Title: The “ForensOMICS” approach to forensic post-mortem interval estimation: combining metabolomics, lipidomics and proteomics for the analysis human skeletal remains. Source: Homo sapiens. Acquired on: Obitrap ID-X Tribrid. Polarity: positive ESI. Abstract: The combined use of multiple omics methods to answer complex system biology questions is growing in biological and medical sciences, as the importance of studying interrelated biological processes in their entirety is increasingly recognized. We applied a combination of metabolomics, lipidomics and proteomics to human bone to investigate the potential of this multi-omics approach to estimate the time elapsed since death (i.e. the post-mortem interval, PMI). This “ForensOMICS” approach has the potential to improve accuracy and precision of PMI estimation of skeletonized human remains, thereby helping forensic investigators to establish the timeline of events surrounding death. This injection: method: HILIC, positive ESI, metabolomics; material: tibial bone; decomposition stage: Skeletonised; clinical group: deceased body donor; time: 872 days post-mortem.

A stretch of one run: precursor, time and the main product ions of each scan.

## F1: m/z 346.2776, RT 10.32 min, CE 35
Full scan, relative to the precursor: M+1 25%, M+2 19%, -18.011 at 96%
75.026 34
93.036 100
117.073 47
173.830 17
304.229 85
325.787 17

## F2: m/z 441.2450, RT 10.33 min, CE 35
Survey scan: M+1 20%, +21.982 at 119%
70.065 87
96.981 34
129.102 38
164.029 56
226.156 29
315.155 32
318.180 35
441.246 100

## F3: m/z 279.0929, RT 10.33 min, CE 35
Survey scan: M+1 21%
65.980 24
87.027 24
143.100 27
194.089 100
246.829 26

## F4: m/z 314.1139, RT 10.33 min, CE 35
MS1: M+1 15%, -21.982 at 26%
111.009 8
114.132 9
122.033 8
152.197 9
164.171 10
182.909 8
184.140 10
234.120 9
250.115 100
314.113 32

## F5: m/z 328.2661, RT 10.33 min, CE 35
70.936 16
73.952 17
75.026 53
89.059 24
93.036 100
98.984 60
117.072 43
127.860 17
172.006 19
187.238 18
268.967 18
276.952 20
283.174 31
288.977 19
304.230 23

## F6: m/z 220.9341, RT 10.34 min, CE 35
66.000 38
71.950 42
72.077 39
90.976 100
141.069 44

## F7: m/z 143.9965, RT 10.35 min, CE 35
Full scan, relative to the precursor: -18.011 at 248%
58.165 69
72.191 59
79.188 51
86.565 51
86.705 50
90.822 52
94.288 55
96.616 65
97.100 53
98.096 100
101.680 54

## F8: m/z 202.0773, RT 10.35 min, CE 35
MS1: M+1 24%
68.928 3
72.080 11
93.069 3
102.091 5
114.091 8
120.156 3
153.162 3
161.095 4
174.202 3
202.077 100

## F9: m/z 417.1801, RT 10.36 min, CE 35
70.065 100
114.875 58
245.095 70
337.288 54

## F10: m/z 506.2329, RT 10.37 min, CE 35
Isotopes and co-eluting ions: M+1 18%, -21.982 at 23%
89.060 13
91.974 10
122.086 9
139.065 11
142.030 11
168.881 8
190.071 10
252.939 9
268.971 12
312.888 11
468.319 11
477.824 9
500.291 11
506.233 100

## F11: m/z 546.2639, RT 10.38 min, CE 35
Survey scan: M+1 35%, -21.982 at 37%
78.095 5
116.036 5
144.986 5
182.003 5
267.292 6
361.183 7
447.196 27
536.998 5
546.263 100

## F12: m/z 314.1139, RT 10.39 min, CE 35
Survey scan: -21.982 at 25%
62.686 15
78.127 18
103.011 16
121.498 17
170.344 16
173.458 100
216.626 16
217.506 19
238.716 18
248.507 15
250.116 32
314.114 21
